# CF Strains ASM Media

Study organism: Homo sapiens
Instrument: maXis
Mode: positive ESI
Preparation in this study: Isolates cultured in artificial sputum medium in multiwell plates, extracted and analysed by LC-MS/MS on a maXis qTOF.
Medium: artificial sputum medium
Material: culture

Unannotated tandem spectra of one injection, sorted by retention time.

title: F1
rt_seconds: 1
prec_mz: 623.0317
mass_to_charge: [289.942, 290.927, 351.956, 353.953, 393.970, 413.982, 415.974, 455.986, 475.992, 477.987, 540.005, 541.012, 558.018, 623.032]
relInt: [74, 83, 104, 75, 177, 134, 194, 280, 143, 257, 999, 83, 306, 712]

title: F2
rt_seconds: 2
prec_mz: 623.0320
mass_to_charge: [289.946, 331.953, 353.951, 393.970, 413.973, 415.974, 455.987, 475.996, 477.990, 478.992, 540.006, 541.012, 558.019, 623.032]
relInt: [112, 223, 99, 194, 216, 124, 173, 100, 420, 135, 999, 145, 354, 888]

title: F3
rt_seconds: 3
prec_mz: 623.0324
mass_to_charge: [125.991, 269.935, 331.954, 393.973, 413.976, 415.972, 455.984, 475.993, 477.990, 478.989, 540.007, 541.008, 558.013, 623.030]
relInt: [132, 136, 216, 192, 149, 157, 165, 202, 532, 133, 999, 195, 412, 865]

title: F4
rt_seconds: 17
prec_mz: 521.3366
mass_to_charge: [102.090, 112.894, 114.891, 180.903, 184.168, 186.914, 196.877, 240.863, 244.164, 270.963, 302.194, 305.119, 485.358, 486.362]
relInt: [766, 310, 100, 194, 107, 98, 215, 115, 102, 117, 255, 105, 999, 224]

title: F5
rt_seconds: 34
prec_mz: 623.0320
mass_to_charge: [289.944, 331.951, 373.966, 393.966, 413.981, 415.978, 455.989, 475.993, 477.989, 478.989, 540.007, 541.005, 558.017, 623.032]
relInt: [167, 162, 209, 163, 144, 235, 269, 216, 378, 184, 999, 403, 435, 999]

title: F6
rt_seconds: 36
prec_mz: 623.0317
mass_to_charge: [182.973, 331.954, 351.959, 393.971, 413.979, 415.976, 455.988, 457.983, 475.989, 477.987, 540.008, 541.012, 558.017, 623.033]
relInt: [126, 214, 109, 322, 125, 198, 395, 164, 203, 390, 961, 188, 455, 999]

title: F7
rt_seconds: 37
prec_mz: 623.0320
mass_to_charge: [125.991, 331.954, 351.961, 393.971, 413.976, 415.970, 455.990, 457.981, 475.992, 477.989, 540.005, 541.006, 558.016, 623.032]
relInt: [92, 120, 155, 240, 97, 171, 144, 131, 155, 505, 742, 132, 281, 999]

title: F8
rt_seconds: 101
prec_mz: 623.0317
mass_to_charge: [331.952, 351.961, 353.959, 391.986, 393.972, 413.972, 415.970, 455.987, 475.993, 477.989, 493.998, 540.004, 558.014, 623.033]
relInt: [145, 139, 109, 105, 217, 122, 225, 127, 185, 450, 110, 915, 426, 999]

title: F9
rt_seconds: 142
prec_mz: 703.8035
mass_to_charge: [115.033, 185.022, 446.092, 480.935, 531.879, 534.789, 546.125, 548.729, 555.821, 613.919, 625.951, 644.007, 645.007, 645.045]
relInt: [147, 104, 92, 114, 116, 109, 99, 125, 97, 92, 99, 999, 125, 107]

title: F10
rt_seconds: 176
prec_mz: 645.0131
mass_to_charge: [106.046, 157.099, 187.107, 213.125, 254.099, 301.149, 332.148, 343.193, 419.181, 510.232, 541.342, 585.637, 642.307, 645.014]
relInt: [444, 436, 459, 451, 488, 474, 436, 466, 525, 644, 555, 481, 577, 999]

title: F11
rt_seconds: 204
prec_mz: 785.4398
mass_to_charge: [226.128, 227.175, 245.127, 247.886, 310.217, 327.170, 359.154, 360.161, 409.271, 410.321, 458.222, 658.797, 733.827, 750.544]
relInt: [207, 326, 186, 181, 238, 223, 999, 225, 230, 179, 194, 186, 207, 176]

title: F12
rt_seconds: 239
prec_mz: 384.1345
mass_to_charge: [145.048, 147.863, 169.097, 183.148, 211.084, 212.092, 223.043, 223.085, 224.092, 230.995, 243.006, 279.805, 285.177, 381.185]
relInt: [243, 143, 147, 279, 599, 222, 145, 999, 161, 161, 157, 168, 152, 140]

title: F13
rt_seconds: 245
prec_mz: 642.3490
mass_to_charge: [86.093, 187.107, 195.109, 199.173, 294.112, 300.159, 339.209, 420.693, 480.743, 497.239, 507.110, 514.266, 533.071, 548.222]
relInt: [412, 350, 427, 360, 314, 999, 309, 330, 438, 355, 309, 360, 340, 330]

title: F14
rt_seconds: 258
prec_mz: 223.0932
mass_to_charge: [102.031, 128.045, 152.046, 153.043, 156.042, 171.058, 173.081, 177.055, 179.059, 180.064, 181.075, 196.087, 197.063, 207.053]
relInt: [120, 110, 148, 110, 78, 134, 93, 139, 999, 184, 131, 114, 185, 224]

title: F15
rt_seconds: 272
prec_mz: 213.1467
mass_to_charge: [81.920, 93.053, 112.993, 115.052, 130.063, 156.067, 158.080, 159.067, 160.073, 167.074, 171.065, 172.074, 184.069, 185.070]
relInt: [109, 101, 101, 103, 231, 99, 104, 999, 111, 104, 112, 134, 108, 214]

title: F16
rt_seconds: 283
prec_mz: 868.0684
mass_to_charge: [207.071, 247.047, 248.051, 265.053, 355.034, 417.861, 488.893, 514.952, 564.024, 578.960, 644.009, 645.010, 711.862, 807.272]
relInt: [97, 999, 297, 110, 114, 107, 101, 105, 97, 93, 303, 127, 97, 95]

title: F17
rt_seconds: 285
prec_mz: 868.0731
mass_to_charge: [247.047, 249.056, 255.998, 277.082, 277.990, 346.090, 407.146, 448.880, 510.313, 545.123, 644.012, 645.021, 655.542, 739.060]
relInt: [999, 200, 100, 128, 116, 118, 112, 96, 96, 106, 404, 142, 138, 96]

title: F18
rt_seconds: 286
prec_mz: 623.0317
mass_to_charge: [248.979, 331.963, 351.963, 393.968, 413.970, 455.991, 457.984, 476.001, 477.987, 540.004, 540.068, 541.008, 558.014, 623.032]
relInt: [110, 106, 176, 150, 115, 128, 125, 206, 333, 606, 97, 122, 259, 999]

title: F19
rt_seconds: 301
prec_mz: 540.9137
mass_to_charge: [121.027, 152.997, 202.116, 210.066, 225.977, 274.030, 299.108, 352.948, 354.947, 379.035, 380.033, 381.029, 382.039, 540.908]
relInt: [219, 181, 174, 222, 186, 253, 176, 946, 822, 937, 639, 999, 553, 660]

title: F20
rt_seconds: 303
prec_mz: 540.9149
mass_to_charge: [153.000, 200.954, 202.952, 210.066, 274.027, 352.947, 353.952, 354.946, 379.033, 380.035, 381.032, 382.034, 538.915, 540.915]
relInt: [472, 171, 219, 532, 140, 922, 229, 999, 859, 402, 963, 203, 289, 447]

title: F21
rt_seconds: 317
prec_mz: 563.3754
mass_to_charge: [95.084, 136.064, 146.094, 164.987, 183.148, 202.108, 264.050, 306.847, 394.902, 397.315, 426.278, 464.906, 470.698, 563.371]
relInt: [113, 135, 138, 124, 126, 154, 110, 129, 138, 129, 117, 135, 113, 999]

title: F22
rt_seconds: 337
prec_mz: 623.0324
mass_to_charge: [186.963, 290.010, 290.923, 331.958, 393.964, 395.980, 409.161, 455.989, 475.992, 477.987, 540.005, 558.015, 621.418, 623.035]
relInt: [137, 109, 100, 97, 204, 114, 290, 225, 186, 324, 741, 428, 308, 999]

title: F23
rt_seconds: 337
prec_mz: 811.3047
mass_to_charge: [130.999, 174.047, 192.842, 409.165, 425.135, 425.215, 426.140, 427.134, 428.131, 470.754, 533.104, 684.743, 692.086, 729.644]
relInt: [89, 58, 78, 150, 999, 90, 376, 269, 61, 68, 65, 66, 60, 66]

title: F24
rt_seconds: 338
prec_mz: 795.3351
mass_to_charge: [120.048, 343.241, 388.172, 409.162, 410.164, 411.019, 411.168, 411.216, 485.677]
relInt: [45, 43, 44, 999, 679, 51, 152, 40, 45]

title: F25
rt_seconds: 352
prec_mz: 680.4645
mass_to_charge: [91.053, 139.076, 144.073, 171.070, 184.992, 207.985, 261.099, 329.970, 334.986, 377.221, 451.402, 544.950, 547.180, 680.460]
relInt: [392, 478, 471, 421, 400, 443, 371, 364, 421, 642, 478, 443, 407, 999]

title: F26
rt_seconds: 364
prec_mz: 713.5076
mass_to_charge: [282.278, 299.306, 300.309, 301.309]
relInt: [175, 999, 228, 47]

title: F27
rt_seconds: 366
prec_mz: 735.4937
mass_to_charge: [237.218, 306.281, 314.361, 323.298, 323.349, 436.151, 437.194, 438.198, 439.199, 553.176, 604.094, 635.506, 644.008, 697.115]
relInt: [41, 62, 41, 46, 42, 58, 999, 348, 113, 43, 52, 43, 73, 44]

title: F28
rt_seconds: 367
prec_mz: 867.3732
mass_to_charge: [143.118, 164.161, 353.205, 437.197, 438.197, 453.171, 454.176, 455.168, 456.178, 531.756, 617.600, 644.012, 699.896, 717.091]
relInt: [137, 111, 91, 175, 179, 999, 395, 306, 191, 121, 93, 95, 117, 107]

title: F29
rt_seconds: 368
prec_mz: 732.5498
mass_to_charge: [117.087, 164.933, 175.131, 184.080, 184.104, 222.083, 233.171, 437.036, 437.193, 438.207, 498.877, 585.146, 601.088, 625.161]
relInt: [162, 96, 101, 195, 131, 103, 111, 163, 999, 160, 115, 96, 98, 104]

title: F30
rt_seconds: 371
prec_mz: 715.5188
mass_to_charge: [87.040, 105.067, 117.091, 149.015, 158.903, 175.129, 238.279, 265.256, 281.743, 282.278, 292.917, 299.304, 300.311, 302.281]
relInt: [98, 103, 171, 105, 97, 151, 121, 95, 95, 295, 93, 999, 108, 98]

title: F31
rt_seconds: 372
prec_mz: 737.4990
mass_to_charge: [117.104, 139.017, 166.990, 209.991, 300.170, 320.190, 409.094, 422.008, 437.196, 438.200, 439.206, 644.016, 645.015, 737.497]
relInt: [155, 179, 183, 132, 148, 165, 141, 134, 362, 285, 144, 165, 225, 999]

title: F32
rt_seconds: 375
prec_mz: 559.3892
mass_to_charge: [270.183, 272.201, 273.204, 288.196, 289.199]
relInt: [44, 999, 259, 757, 142]

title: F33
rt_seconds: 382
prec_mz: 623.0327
mass_to_charge: [125.990, 206.966, 246.915, 353.957, 393.966, 411.977, 415.968, 455.988, 475.996, 477.990, 540.005, 541.020, 558.019, 623.028]
relInt: [154, 178, 191, 168, 177, 175, 289, 332, 359, 593, 999, 196, 468, 966]

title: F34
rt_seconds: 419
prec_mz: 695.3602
mass_to_charge: [98.970, 177.013, 211.142, 251.133, 319.198, 323.195, 382.401, 497.189, 525.228, 526.238, 527.236, 551.500, 572.017, 695.361]
relInt: [136, 152, 136, 141, 136, 139, 173, 134, 999, 182, 207, 141, 139, 154]

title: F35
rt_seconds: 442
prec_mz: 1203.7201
mass_to_charge: [119.087, 154.131, 180.911, 359.280, 360.288, 386.303, 527.320, 528.327, 529.322, 694.651, 699.043, 699.391, 700.395, 701.385]
relInt: [79, 105, 86, 86, 85, 119, 336, 227, 95, 84, 89, 999, 390, 122]

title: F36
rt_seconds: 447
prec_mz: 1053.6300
mass_to_charge: [166.974, 380.223, 391.164, 464.071, 469.913, 527.313, 543.270, 549.219, 549.302, 550.301, 551.306, 551.352, 552.305, 585.223]
relInt: [61, 57, 62, 58, 60, 167, 72, 52, 999, 304, 172, 62, 67, 56]

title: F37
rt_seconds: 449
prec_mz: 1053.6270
mass_to_charge: [300.797, 320.257, 345.203, 408.137, 431.448, 527.418, 544.311, 549.303, 549.450, 550.299, 551.315, 552.308, 563.297, 912.526]
relInt: [80, 65, 78, 64, 62, 79, 88, 999, 67, 580, 109, 64, 67, 64]

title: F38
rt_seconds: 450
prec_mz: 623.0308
mass_to_charge: [79.988, 248.977, 269.933, 319.224, 320.232, 393.971, 395.961, 415.979, 455.987, 475.994, 477.987, 540.004, 558.015, 623.034]
relInt: [104, 114, 104, 713, 128, 273, 107, 194, 135, 230, 472, 908, 572, 999]

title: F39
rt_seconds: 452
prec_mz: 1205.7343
mass_to_charge: [146.080, 153.124, 164.102, 344.222, 359.282, 387.311, 388.309, 527.317, 528.317, 701.409, 702.272, 702.411, 703.413, 703.536]
relInt: [44, 47, 46, 46, 149, 122, 71, 437, 267, 999, 48, 553, 162, 45]

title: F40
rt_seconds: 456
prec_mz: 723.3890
mass_to_charge: [107.082, 173.078, 184.072, 209.036, 251.042, 276.051, 525.229, 526.230, 540.238, 542.500, 553.254, 586.393, 663.434, 723.393]
relInt: [177, 182, 359, 177, 191, 220, 999, 471, 185, 264, 329, 185, 180, 868]

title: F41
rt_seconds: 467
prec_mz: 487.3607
mass_to_charge: [81.067, 123.110, 127.074, 147.124, 220.047, 236.961, 243.071, 246.155, 285.191, 331.214, 469.358, 472.243, 483.454, 487.359]
relInt: [66, 70, 64, 75, 82, 70, 64, 101, 88, 73, 69, 89, 70, 999]

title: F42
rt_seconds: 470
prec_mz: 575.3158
mass_to_charge: [104.991, 149.021, 149.945, 205.114, 215.100, 233.111, 241.116, 326.100, 371.185, 379.169, 380.174, 381.179, 449.007, 575.318]
relInt: [196, 161, 92, 80, 105, 174, 80, 79, 80, 999, 235, 92, 90, 227]

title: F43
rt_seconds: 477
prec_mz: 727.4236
mass_to_charge: [86.095, 184.072, 264.221, 315.102, 340.316, 375.297, 377.265, 426.327, 435.307, 436.307, 531.282, 542.493, 581.360, 727.421]
relInt: [67, 128, 76, 79, 58, 92, 203, 57, 101, 63, 79, 75, 113, 999]

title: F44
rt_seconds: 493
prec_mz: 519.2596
mass_to_charge: [133.031, 150.983, 251.049, 260.162, 307.112, 326.315, 363.173, 368.382, 438.367, 487.295, 507.259, 512.313, 517.378, 519.258]
relInt: [52, 77, 159, 70, 65, 58, 216, 54, 55, 54, 67, 56, 83, 999]

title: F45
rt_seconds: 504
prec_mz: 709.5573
mass_to_charge: [181.153, 184.072, 199.193, 239.091, 294.126, 353.265, 354.270, 355.275, 376.228, 377.230, 378.231, 379.283, 380.286, 381.289]
relInt: [79, 62, 92, 70, 61, 912, 252, 57, 257, 85, 64, 999, 313, 49]

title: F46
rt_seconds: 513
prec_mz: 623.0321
mass_to_charge: [206.969, 264.265, 289.943, 341.061, 393.971, 413.973, 455.983, 475.995, 477.990, 478.988, 540.007, 541.003, 558.017, 623.033]
relInt: [154, 218, 192, 164, 249, 158, 208, 219, 386, 235, 999, 270, 389, 821]

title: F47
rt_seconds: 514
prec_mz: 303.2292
mass_to_charge: [97.007, 145.066, 147.073, 174.055, 175.064, 176.074, 186.052, 188.070, 200.061, 202.082, 204.088, 236.258, 285.169, 287.169]
relInt: [165, 94, 127, 86, 999, 119, 88, 187, 127, 88, 133, 90, 72, 88]

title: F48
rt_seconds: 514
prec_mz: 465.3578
mass_to_charge: [84.089, 97.105, 102.089, 123.116, 191.003, 233.110, 267.261, 311.292, 312.295, 328.323, 368.352, 369.355, 452.366, 465.356]
relInt: [108, 115, 238, 122, 123, 98, 93, 813, 96, 182, 999, 106, 106, 175]

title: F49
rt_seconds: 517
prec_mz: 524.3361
mass_to_charge: [102.943, 107.029, 113.135, 172.880, 224.132, 277.172, 286.176, 287.320, 288.196, 289.196, 290.203, 297.206, 338.262, 429.337]
relInt: [87, 58, 54, 55, 57, 60, 48, 52, 999, 259, 148, 47, 69, 53]

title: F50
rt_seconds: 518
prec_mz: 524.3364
mass_to_charge: [98.990, 126.017, 151.015, 159.069, 177.124, 195.137, 224.230, 288.015, 288.196, 289.199, 295.157, 321.280, 339.162, 443.330]
relInt: [57, 53, 51, 81, 57, 51, 52, 46, 999, 135, 50, 46, 59, 48]

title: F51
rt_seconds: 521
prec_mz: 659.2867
mass_to_charge: [97.065, 187.080, 237.130, 260.171, 395.089, 405.336, 407.208, 495.268, 551.330, 583.238, 584.255, 637.299, 639.301, 659.289]
relInt: [86, 72, 72, 133, 73, 76, 80, 83, 88, 128, 81, 72, 141, 999]

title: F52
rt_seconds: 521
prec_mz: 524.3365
mass_to_charge: [125.070, 210.210, 214.058, 249.155, 272.213, 288.195, 289.203, 290.205, 298.691, 358.195, 365.196, 368.356, 424.323, 524.335]
relInt: [52, 54, 56, 53, 52, 999, 235, 64, 50, 47, 53, 56, 48, 100]

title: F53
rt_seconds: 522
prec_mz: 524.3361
mass_to_charge: [99.059, 124.120, 173.002, 175.063, 227.201, 275.120, 282.278, 288.195, 289.198, 292.165, 354.899, 412.882, 413.096, 522.598]
relInt: [100, 124, 78, 100, 105, 99, 102, 999, 276, 89, 94, 82, 80, 94]

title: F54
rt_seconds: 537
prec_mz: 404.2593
mass_to_charge: [107.082, 109.062, 110.094, 117.059, 146.183, 179.076, 195.094, 250.173, 283.262, 318.240, 325.277, 374.212, 402.407, 404.256]
relInt: [85, 107, 90, 112, 97, 105, 104, 110, 267, 100, 110, 105, 99, 999]

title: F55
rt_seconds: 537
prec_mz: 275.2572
mass_to_charge: [104.051, 105.997, 111.087, 115.052, 132.045, 146.057, 147.065, 174.079, 175.061, 175.100, 176.062, 188.071, 189.018, 202.080]
relInt: [127, 142, 129, 140, 149, 386, 216, 153, 999, 132, 132, 375, 149, 179]

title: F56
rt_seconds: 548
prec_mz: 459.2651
mass_to_charge: [96.087, 110.065, 115.057, 147.115, 209.136, 230.054, 251.043, 256.260, 291.080, 292.081, 347.137, 348.146, 403.203, 404.211]
relInt: [144, 130, 152, 142, 132, 134, 142, 172, 903, 162, 999, 270, 600, 132]

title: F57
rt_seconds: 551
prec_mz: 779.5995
mass_to_charge: [123.112, 146.985, 184.073, 185.066, 253.257, 309.132, 339.221, 340.279, 381.295, 418.325, 421.292, 422.298, 722.980, 743.590]
relInt: [116, 194, 412, 109, 107, 122, 102, 130, 160, 109, 999, 314, 115, 102]

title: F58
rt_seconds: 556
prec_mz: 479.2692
mass_to_charge: [95.084, 141.066, 149.026, 230.881, 235.105, 253.134, 376.227, 390.247, 403.231, 437.274, 440.280, 441.294, 477.311, 479.269]
relInt: [216, 97, 114, 97, 176, 114, 160, 100, 146, 97, 130, 125, 179, 999]

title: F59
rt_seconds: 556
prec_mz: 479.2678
mass_to_charge: [87.039, 109.099, 207.134, 225.106, 245.012, 263.253, 281.067, 307.098, 308.106, 381.329, 400.790, 407.183, 477.268, 479.267]
relInt: [73, 63, 83, 78, 75, 122, 72, 67, 67, 72, 73, 66, 104, 999]

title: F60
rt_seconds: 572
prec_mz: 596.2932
mass_to_charge: [87.039, 171.924, 187.012, 259.166, 309.286, 310.309, 327.342, 353.137, 406.288, 441.219, 459.011, 497.283, 537.312, 596.292]
relInt: [79, 109, 77, 95, 107, 359, 146, 78, 77, 173, 90, 222, 85, 999]

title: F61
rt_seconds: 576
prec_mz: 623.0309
mass_to_charge: [264.268, 274.933, 289.943, 351.948, 393.967, 394.970, 413.978, 415.970, 455.986, 475.993, 477.992, 540.008, 558.016, 623.030]
relInt: [275, 142, 127, 150, 202, 140, 190, 138, 233, 187, 344, 641, 350, 999]

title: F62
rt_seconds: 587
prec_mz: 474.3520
mass_to_charge: [87.054, 171.018, 249.066, 250.104, 305.130, 306.138, 361.192, 362.200, 362.218, 363.193, 417.259, 471.339, 471.378, 474.353]
relInt: [137, 153, 327, 139, 852, 172, 999, 363, 143, 174, 145, 165, 226, 280]

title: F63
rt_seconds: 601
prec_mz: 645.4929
mass_to_charge: [99.119, 134.084, 158.115, 247.079, 247.236, 262.252, 264.268, 269.217, 278.245, 282.272, 509.496, 531.527, 613.618, 645.491]
relInt: [166, 161, 166, 182, 190, 206, 999, 166, 180, 169, 180, 161, 159, 988]

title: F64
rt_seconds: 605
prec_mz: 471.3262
mass_to_charge: [109.097, 143.109, 154.091, 167.103, 211.133, 223.118, 249.064, 251.057, 353.115, 391.298, 452.353, 468.428, 469.386, 471.326]
relInt: [126, 161, 161, 227, 150, 142, 147, 126, 150, 158, 188, 156, 999, 748]

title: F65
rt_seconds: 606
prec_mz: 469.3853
mass_to_charge: [75.984, 120.083, 147.023, 152.138, 161.106, 161.133, 173.086, 184.179, 204.062, 311.303, 334.259, 354.333, 467.375, 469.384]
relInt: [91, 82, 65, 89, 95, 83, 70, 86, 75, 84, 74, 80, 86, 999]

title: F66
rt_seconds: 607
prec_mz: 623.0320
mass_to_charge: [247.933, 264.267, 282.279, 290.001, 351.965, 393.973, 415.972, 455.987, 475.984, 477.990, 540.006, 541.012, 558.016, 623.028]
relInt: [139, 480, 176, 149, 159, 282, 231, 285, 249, 616, 999, 168, 412, 882]

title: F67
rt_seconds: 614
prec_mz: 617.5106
mass_to_charge: [117.053, 185.128, 255.083, 264.266, 413.976, 415.978, 441.332, 477.986, 540.011, 558.024, 579.349, 615.580, 615.710, 617.513]
relInt: [613, 420, 413, 510, 455, 448, 413, 579, 909, 613, 579, 593, 413, 999]

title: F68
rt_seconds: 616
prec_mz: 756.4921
mass_to_charge: [158.102, 184.072, 186.128, 200.120, 203.128, 206.140, 229.142, 258.153, 591.491, 618.522, 661.609, 753.463, 754.590, 756.492]
relInt: [131, 999, 129, 574, 572, 140, 376, 142, 124, 171, 162, 131, 131, 242]

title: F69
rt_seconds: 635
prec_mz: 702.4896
mass_to_charge: [97.028, 115.073, 117.089, 148.062, 157.125, 177.116, 184.074, 233.177, 251.245, 261.168, 563.501, 564.503, 565.516, 644.519]
relInt: [98, 97, 156, 96, 170, 155, 999, 131, 105, 189, 606, 323, 108, 100]

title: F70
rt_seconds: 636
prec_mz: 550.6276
mass_to_charge: [109.077, 124.111, 143.016, 157.117, 173.144, 206.137, 214.058, 255.232, 321.208, 332.268, 520.571, 536.566, 548.056, 550.635]
relInt: [134, 124, 144, 176, 147, 169, 124, 179, 124, 142, 137, 132, 129, 999]

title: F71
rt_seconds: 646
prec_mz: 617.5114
mass_to_charge: [197.072, 236.243, 247.204, 264.267, 344.292, 367.331, 413.983, 415.958, 455.992, 477.982, 540.011, 573.359, 596.395, 602.005]
relInt: [398, 379, 398, 360, 423, 392, 341, 392, 379, 999, 518, 727, 367, 354]

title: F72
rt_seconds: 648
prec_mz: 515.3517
mass_to_charge: [101.066, 119.048, 127.101, 156.137, 159.026, 232.860, 284.270, 338.807, 354.820, 368.753, 395.151, 426.793, 513.407, 515.353]
relInt: [165, 162, 159, 162, 148, 178, 165, 148, 148, 170, 156, 176, 165, 999]

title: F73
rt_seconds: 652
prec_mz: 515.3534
mass_to_charge: [232.855, 234.146, 247.239, 256.259, 258.143, 283.263, 293.132, 298.884, 327.833, 336.807, 380.779, 469.311, 513.419, 515.353]
relInt: [108, 106, 122, 121, 124, 146, 103, 97, 112, 121, 106, 133, 115, 999]

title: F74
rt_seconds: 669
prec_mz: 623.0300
mass_to_charge: [264.267, 269.932, 290.929, 351.956, 393.964, 413.972, 455.985, 477.989, 540.004, 558.015, 620.367, 620.890, 621.379, 623.029]
relInt: [173, 169, 287, 260, 205, 205, 342, 234, 448, 303, 199, 171, 179, 999]

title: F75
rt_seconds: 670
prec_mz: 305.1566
mass_to_charge: [91.059, 133.085, 133.992, 146.056, 147.067, 175.062, 177.071, 188.071, 202.085, 203.089, 204.070, 212.232, 230.114, 286.186]
relInt: [71, 104, 80, 86, 77, 999, 92, 181, 190, 85, 73, 94, 128, 83]

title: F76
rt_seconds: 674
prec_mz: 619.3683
mass_to_charge: [138.135, 183.956, 190.969, 262.249, 264.267, 269.994, 351.963, 415.026, 455.975, 540.006, 558.014, 573.363, 617.442, 619.361]
relInt: [292, 292, 312, 336, 468, 292, 439, 400, 390, 999, 712, 434, 312, 838]

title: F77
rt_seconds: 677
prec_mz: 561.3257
mass_to_charge: [211.050, 245.187, 281.291, 282.282, 299.300, 309.337, 310.304, 395.408, 460.495, 477.012, 515.319, 559.385, 559.518, 561.327]
relInt: [94, 155, 95, 95, 118, 141, 101, 99, 126, 117, 128, 672, 434, 999]

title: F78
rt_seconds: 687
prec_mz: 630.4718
mass_to_charge: [123.077, 157.126, 317.207, 318.217, 328.189, 340.286, 373.232, 547.556, 588.492, 591.389, 598.225, 614.505, 628.923, 630.469]
relInt: [363, 331, 999, 719, 331, 388, 585, 305, 331, 305, 331, 388, 305, 859]

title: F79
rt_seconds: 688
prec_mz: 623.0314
mass_to_charge: [264.266, 342.354, 393.973, 413.967, 477.994, 495.267, 496.267, 540.005, 551.327, 607.390, 619.376, 620.372, 621.384, 623.030]
relInt: [332, 336, 535, 509, 486, 791, 654, 999, 734, 513, 442, 592, 340, 982]

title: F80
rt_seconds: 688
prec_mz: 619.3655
mass_to_charge: [138.825, 182.014, 262.257, 264.261, 265.275, 311.952, 331.957, 475.994, 477.978, 536.602, 540.007, 557.999, 593.141, 619.364]
relInt: [164, 209, 226, 152, 142, 142, 231, 149, 260, 147, 467, 236, 152, 999]

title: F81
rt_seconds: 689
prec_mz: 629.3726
mass_to_charge: [93.065, 105.929, 158.961, 176.117, 185.077, 222.982, 233.176, 254.245, 289.072, 387.131, 572.398, 580.406, 591.352, 629.371]
relInt: [87, 122, 80, 78, 89, 85, 81, 88, 75, 89, 96, 78, 78, 999]

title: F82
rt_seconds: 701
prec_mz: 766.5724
mass_to_charge: [164.004, 184.077, 185.079, 189.122, 227.081, 311.282, 315.219, 316.247, 341.296, 463.433, 543.768, 563.553, 631.554, 766.578]
relInt: [133, 168, 125, 256, 130, 135, 137, 151, 137, 137, 130, 149, 149, 999]

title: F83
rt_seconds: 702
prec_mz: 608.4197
mass_to_charge: [106.083, 135.119, 208.892, 226.944, 264.268, 266.037, 282.279, 300.250, 322.250, 481.892, 558.629, 568.889, 606.409, 608.421]
relInt: [25, 20, 29, 20, 20, 20, 31, 23, 19, 22, 19, 20, 21, 999]

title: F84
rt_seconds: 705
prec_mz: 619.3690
mass_to_charge: [238.261, 245.935, 250.259, 253.173, 320.248, 360.835, 415.974, 456.008, 477.980, 540.003, 558.021, 603.462, 616.610, 619.374]
relInt: [198, 188, 204, 198, 195, 207, 412, 201, 211, 632, 243, 191, 195, 999]

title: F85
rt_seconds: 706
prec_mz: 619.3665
mass_to_charge: [87.039, 202.942, 250.271, 371.745, 387.417, 475.989, 478.000, 540.008, 558.013, 573.348, 583.404, 616.565, 617.413, 619.368]
relInt: [297, 283, 269, 278, 329, 388, 415, 999, 329, 410, 351, 392, 351, 926]

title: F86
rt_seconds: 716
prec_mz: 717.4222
mass_to_charge: [95.084, 97.094, 99.111, 142.022, 164.009, 376.280, 390.254, 496.757, 497.280, 498.280, 575.502, 577.517, 578.517, 603.537]
relInt: [109, 111, 113, 115, 126, 109, 128, 130, 999, 235, 133, 423, 146, 119]

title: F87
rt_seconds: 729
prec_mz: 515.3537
mass_to_charge: [109.103, 252.875, 256.255, 282.178, 283.278, 328.809, 408.294, 408.789, 452.708, 471.384, 507.886, 512.525, 513.473, 515.357]
relInt: [170, 127, 121, 127, 155, 127, 138, 164, 170, 138, 121, 150, 164, 999]

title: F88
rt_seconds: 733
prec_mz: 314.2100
mass_to_charge: [74.042, 146.057, 147.066, 167.115, 174.059, 175.062, 175.092, 177.066, 186.052, 188.069, 189.079, 200.103, 203.092, 314.206]
relInt: [127, 460, 227, 148, 144, 999, 172, 148, 182, 297, 248, 136, 131, 617]

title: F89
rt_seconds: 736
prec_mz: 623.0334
mass_to_charge: [234.176, 291.943, 336.364, 373.967, 393.967, 413.983, 455.975, 477.986, 540.006, 540.988, 558.015, 620.377, 621.369, 623.034]
relInt: [299, 253, 249, 264, 233, 276, 428, 241, 999, 253, 428, 307, 381, 712]

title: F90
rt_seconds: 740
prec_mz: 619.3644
mass_to_charge: [217.984, 231.939, 269.938, 284.161, 387.135, 456.005, 477.276, 477.996, 490.446, 496.000, 540.006, 564.903, 573.348, 619.367]
relInt: [265, 256, 260, 270, 302, 316, 260, 316, 265, 353, 943, 395, 344, 999]

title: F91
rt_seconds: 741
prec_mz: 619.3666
mass_to_charge: [167.067, 243.815, 262.250, 264.258, 282.285, 290.201, 351.950, 475.988, 477.988, 540.004, 558.529, 573.349, 617.476, 619.361]
relInt: [260, 312, 265, 243, 260, 256, 278, 615, 427, 538, 269, 346, 290, 999]
